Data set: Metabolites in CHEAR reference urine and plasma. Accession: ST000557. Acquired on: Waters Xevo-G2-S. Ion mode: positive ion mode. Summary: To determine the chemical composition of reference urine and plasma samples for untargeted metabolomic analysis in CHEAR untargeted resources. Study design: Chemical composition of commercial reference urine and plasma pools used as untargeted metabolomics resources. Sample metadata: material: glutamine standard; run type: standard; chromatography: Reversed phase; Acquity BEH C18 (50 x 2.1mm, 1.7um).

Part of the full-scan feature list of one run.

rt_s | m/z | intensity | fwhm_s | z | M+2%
431 | 217.095 | 3.2e2 | 10 | - | -
432 | 459.328 | 7.2e2 | 4 | - | -
432 | 132.531 | 6.9e2 | 12 | - | -
432 | 492.027 | 5.6e2 | 4 | - | -
432 | 216.925 | 5.1e2 | 11 | - | -
432 | 585.035 | 3.4e2 | 7 | - | -
432 | 537.010 | 3.3e2 | 7 | - | -
433 | 280.105 | 9.1e2 | 8 | - | -
433 | 239.067 | 7.0e2 | 13 | - | -
433 | 100.113 | 5.6e2 | 16 | - | -
433 | 111.041 | 3.9e2 | 11 | - | -
433 | 145.989 | 3.2e2 | 8 | - | -
433 | 517.367 | 3.1e2 | 7 | - | -
435 | 123.051 | 8.9e2 | 14 | - | -
435 | 157.083 | 8.6e2 | 20 | - | -
435 | 158.964 | 7.5e2 | 50 | - | -
435 | 110.027 | 5.1e2 | 7 | - | -
435 | 259.017 | 4.7e2 | 8 | - | -
435 | 356.918 | 4.2e2 | 20 | - | -
435 | 278.890 | 4.0e2 | 23 | - | -
435 | 141.961 | 3.2e2 | 14 | - | -
436 | 634.440 | 7.8e2 | 5 | - | -
436 | 171.101 | 6.8e2 | 11 | - | -
436 | 588.404 | 6.0e2 | 5 | - | -
436 | 464.313 | 5.9e2 | 8 | - | -
436 | 590.453 | 5.1e2 | 4 | - | -
436 | 456.325 | 5.0e2 | 4 | - | -
436 | 466.318 | 3.7e2 | 7 | - | -
436 | 250.179 | 3.7e2 | 8 | - | -
436 | 236.075 | 3.3e2 | 5 | - | -
437 | 552.355 | 9.2e2 | 11 | - | -
437 | 443.378 | 7.4e2 | 6 | - | -
437 | 375.227 | 5.6e2 | 7 | - | -
437 | 500.350 | 5.5e2 | 8 | - | -
437 | 90.524 | 3.1e2 | 7 | - | -
438 | 311.290 | 8.4e2 | 6 | - | -
438 | 239.055 | 6.3e2 | 6 | - | -
438 | 140.069 | 6.2e2 | 8 | - | -
438 | 226.938 | 5.3e2 | 8 | - | -
438 | 145.984 | 5.3e2 | 9 | - | -
438 | 328.318 | 3.5e2 | 18 | - | -
439 | 365.137 | 4.9e2 | 11 | - | -
439 | 107.057 | 4.8e2 | 16 | - | -
439 | 523.061 | 4.4e2 | 6 | - | -
439 | 502.143 | 4.4e2 | 5 | - | -
439 | 328.229 | 3.6e2 | 13 | - | -
439 | 331.208 | 3.3e2 | 9 | - | -
439 | 439.116 | 2.9e2 | 8 | - | -
439 | 372.253 | 2.4e2 | 12 | - | -
440 | 110.022 | 8.7e2 | 19 | - | -
440 | 237.032 | 5.6e2 | 9 | - | -
440 | 290.009 | 4.7e2 | 11 | - | -
440 | 327.977 | 4.6e2 | 12 | - | -
440 | 545.087 | 4.2e2 | 7 | - | -
441 | 174.088 | 7.9e2 | 12 | - | -
441 | 540.027 | 6.8e2 | 8 | - | -
441 | 149.086 | 4.7e2 | 7 | - | -
441 | 708.527 | 4.3e2 | 8 | - | -
441 | 398.292 | 4.3e2 | 9 | - | -
442 | 184.993 | 9.4e2 | 12 | - | -
442 | 358.182 | 6.4e2 | 9 | - | -
442 | 144.002 | 5.8e2 | 10 | - | -
442 | 140.995 | 5.0e2 | 8 | - | -
442 | 359.201 | 4.3e2 | 10 | - | -
442 | 412.370 | 2.9e2 | 10 | - | -
443 | 365.130 | 6.8e2 | 8 | - | -
443 | 523.083 | 6.0e2 | 5 | - | -
443 | 254.075 | 5.8e2 | 18 | - | -
443 | 132.538 | 4.0e2 | 13 | - | -
443 | 384.346 | 3.7e2 | 11 | - | -
443 | 332.324 | 3.6e2 | 7 | - | -
444 | 520.343 | 9.2e2 | 18 | - | -
444 | 220.934 | 7.3e2 | 11 | - | -
444 | 105.956 | 7.1e2 | 9 | - | -
444 | 360.180 | 4.9e2 | 22 | - | -
444 | 551.336 | 4.4e2 | 7 | - | -
445 | 399.311 | 7.4e2 | 9 | - | -
445 | 545.079 | 7.1e2 | 6 | - | -
445 | 437.104 | 4.4e2 | 8 | - | -
445 | 440.119 | 3.7e2 | 8 | - | -
445 | 511.998 | 3.7e2 | 6 | - | -
446 | 520.358 | 7.7e2 | 5 | - | -
446 | 105.952 | 5.9e2 | 29 | - | -
446 | 145.988 | 5.6e2 | 7 | - | -
446 | 438.096 | 5.5e2 | 7 | - | -
446 | 372.350 | 5.4e2 | 6 | - | -
446 | 170.070 | 5.0e2 | 26 | - | -
446 | 179.129 | 4.3e2 | 9 | - | -
448 | 171.149 | 8.8e2 | 21 | - | -
448 | 230.142 | 7.2e2 | 10 | - | -
448 | 90.527 | 6.2e2 | 8 | - | -
448 | 288.909 | 5.4e2 | 7 | - | -
448 | 140.064 | 5.3e2 | 8 | - | -
448 | 81.524 | 4.5e2 | 32 | - | -
448 | 174.960 | 4.2e2 | 8 | - | -
448 | 274.272 | 4.2e2 | 13 | - | -
448 | 521.343 | 3.6e2 | 9 | - | -
448 | 294.941 | 3.1e2 | 16 | - | -
448 | 360.168 | 2.8e2 | 4 | - | -
449 | 337.115 | 7.2e2 | 8 | - | -
449 | 123.050 | 6.5e2 | 5 | - | -
449 | 174.957 | 5.9e2 | 20 | - | -
449 | 541.074 | 5.2e2 | 7 | - | -
449 | 443.362 | 4.5e2 | 9 | - | -
449 | 466.380 | 4.2e2 | 5 | - | -
450 | 473.367 | 8.6e2 | 7 | - | -
450 | 288.932 | 6.7e2 | 13 | - | -
450 | 102.535 | 6.6e2 | 10 | - | -
450 | 118.126 | 3.8e2 | 7 | - | -
450 | 194.130 | 3.1e2 | 11 | - | -
451 | 254.066 | 6.8e2 | 11 | - | -
451 | 140.071 | 5.9e2 | 14 | - | -
451 | 306.900 | 5.6e2 | 21 | - | -
451 | 266.934 | 5.0e2 | 8 | - | -
451 | 311.241 | 4.1e2 | 7 | - | -
451 | 460.311 | 4.0e2 | 5 | - | -
452 | 111.523 | 4.2e2 | 13 | - | -
453 | 399.253 | 9.3e2 | 24 | - | -
453 | 355.085 | 8.4e2 | 6 | - | -
453 | 379.345 | 7.2e2 | 6 | - | -
453 | 115.058 | 4.9e2 | 11 | - | -
453 | 174.082 | 3.3e2 | 12 | - | -
454 | 636.414 | 8.9e2 | 3 | - | -
454 | 406.322 | 8.8e2 | 12 | - | -
454 | 355.312 | 4.9e2 | 8 | - | -
454 | 385.307 | 4.0e2 | 7 | - | -
454 | 487.101 | 3.9e2 | 5 | - | -
455 | 508.178 | 8.5e2 | 8 | - | -
455 | 466.417 | 7.8e2 | 13 | - | -
455 | 115.054 | 6.6e2 | 8 | - | -
455 | 230.145 | 6.3e2 | 14 | - | -
455 | 356.279 | 6.2e2 | 13 | - | -
455 | 143.997 | 5.4e2 | 11 | - | -
455 | 182.984 | 5.3e2 | 9 | - | -
455 | 510.426 | 4.8e2 | 12 | - | -
455 | 217.095 | 3.6e2 | 8 | - | -
455 | 335.119 | 3.6e2 | 6 | - | -
455 | 173.074 | 2.8e2 | 4 | - | -
456 | 485.114 | 8.2e2 | 8 | - | -
456 | 141.990 | 7.8e2 | 13 | - | -
456 | 416.279 | 4.4e2 | 5 | - | -
456 | 440.145 | 4.1e2 | 11 | - | -
456 | 486.371 | 4.0e2 | 12 | - | -
456 | 378.307 | 3.4e2 | 6 | - | -
457 | 661.437 | 9.0e2 | 5 | - | -
457 | 406.351 | 8.5e2 | 7 | - | -
457 | 107.062 | 8.1e2 | 13 | - | -
457 | 118.122 | 6.3e2 | 10 | - | -
457 | 474.396 | 5.3e2 | 5 | - | -
457 | 429.401 | 4.6e2 | 23 | - | -
457 | 663.472 | 4.3e2 | 5 | - | -
457 | 359.195 | 3.2e2 | 9 | - | -
458 | 440.091 | 5.3e2 | 16 | - | -
458 | 502.122 | 4.6e2 | 9 | - | -
459 | 121.972 | 8.7e2 | 11 | - | -
459 | 440.129 | 7.2e2 | 12 | - | -
459 | 399.267 | 5.9e2 | 24 | - | -
459 | 520.324 | 5.4e2 | 9 | - | -
459 | 328.232 | 4.0e2 | 6 | - | -
459 | 444.316 | 3.0e2 | 7 | - | -
460 | 388.208 | 9.1e2 | 18 | - | -
460 | 501.129 | 8.6e2 | 7 | - | -
460 | 337.115 | 7.3e2 | 11 | - | -
460 | 262.182 | 5.9e2 | 7 | - | -
460 | 578.997 | 5.6e2 | 4 | - | -
460 | 154.061 | 4.9e2 | 14 | - | -
460 | 331.209 | 4.3e2 | 12 | - | -
460 | 273.052 | 4.2e2 | 8 | - | -
460 | 110.018 | 3.7e2 | 9 | - | -
460 | 587.536 | 3.6e2 | 7 | - | -
461 | 401.413 | 8.7e2 | 7 | - | -
461 | 290.010 | 5.6e2 | 8 | - | -
461 | 149.079 | 4.7e2 | 16 | - | -
461 | 137.989 | 4.6e2 | 5 | - | -
461 | 158.098 | 2.9e2 | 4 | - | -
462 | 473.088 | 6.3e2 | 6 | - | -
462 | 506.311 | 5.9e2 | 7 | - | -
462 | 335.244 | 5.7e2 | 6 | - | -
462 | 130.156 | 4.5e2 | 11 | - | -
463 | 510.432 | 8.1e2 | 6 | - | -
463 | 575.028 | 7.0e2 | 9 | - | -
463 | 192.138 | 5.4e2 | 44 | - | -
463 | 184.976 | 4.6e2 | 14 | - | -
463 | 372.262 | 4.0e2 | 8 | - | -
463 | 238.046 | 3.3e2 | 7 | - | -
463 | 373.252 | 3.3e2 | 9 | - | -
464 | 257.009 | 8.0e2 | 8 | - | -
464 | 443.345 | 7.4e2 | 7 | - | -
464 | 559.027 | 7.3e2 | 9 | - | -
464 | 271.055 | 7.2e2 | 11 | - | -
464 | 510.444 | 7.2e2 | 6 | - | -
464 | 487.353 | 7.0e2 | 6 | - | -
464 | 457.307 | 6.4e2 | 9 | - | -
464 | 107.058 | 6.2e2 | 6 | - | -
464 | 561.024 | 6.1e2 | 9 | - | -
464 | 378.276 | 6.1e2 | 10 | - | -
464 | 250.182 | 4.8e2 | 9 | - | -
464 | 311.998 | 4.7e2 | 13 | - | -
464 | 525.105 | 3.4e2 | 5 | - | -
464 | 288.936 | 2.9e2 | 7 | - | -
